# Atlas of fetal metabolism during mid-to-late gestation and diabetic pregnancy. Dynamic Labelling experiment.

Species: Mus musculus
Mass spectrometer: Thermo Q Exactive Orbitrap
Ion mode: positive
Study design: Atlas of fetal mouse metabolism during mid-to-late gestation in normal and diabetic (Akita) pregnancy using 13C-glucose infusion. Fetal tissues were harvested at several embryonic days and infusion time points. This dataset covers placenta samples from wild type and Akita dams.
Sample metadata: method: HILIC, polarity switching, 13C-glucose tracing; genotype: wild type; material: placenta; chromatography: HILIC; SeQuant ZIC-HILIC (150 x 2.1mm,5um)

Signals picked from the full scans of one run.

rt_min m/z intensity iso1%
23.31 685.4340 1.3e4 59
23.31 391.9595 1.3e4 -
23.31 158.0963 1.3e4 -
23.31 766.5145 1.0e4 48
23.31 662.4985 7.8e3 -
23.31 97.0764 6.1e3 -
23.31 701.4073 4.9e3 -
23.31 335.9441 4.7e3 -
23.31 152.0704 4.5e3 -
23.37 218.2110 4.3e4 -
23.37 121.9662 2.9e4 -
23.37 73.7163 1.1e4 -
23.37 708.5095 9.9e3 -
23.37 144.0806 9.7e3 -
23.37 833.5554 8.5e3 -
23.37 221.0166 8.3e3 -
23.37 518.8989 6.2e3 -
23.37 141.0657 4.7e3 -
23.37 198.1235 3.2e3 -
23.42 145.0758 1.7e4 -
23.42 130.0498 5.2e3 -
23.42 512.5025 5.2e3 -
23.42 207.0173 5.0e3 -
23.42 126.1025 4.5e3 -
23.48 171.1202 3.9e3 -
23.48 214.9835 3.4e3 -
23.53 387.1607 4.7e3 -
23.53 328.2011 2.8e3 -
23.59 647.4572 1.0e4 55
23.59 405.1712 4.4e3 -
23.59 165.9907 4.0e3 -
23.59 90.0554 2.8e3 -
23.64 212.1052 1.8e4 -
23.64 313.2841 1.1e4 -
23.64 207.1854 8.9e3 -
23.64 540.5330 4.8e3 -
23.64 168.1018 3.5e3 -
23.64 252.0481 2.9e3 -
23.64 108.0447 2.8e3 -
23.70 596.8757 3.6e3 -
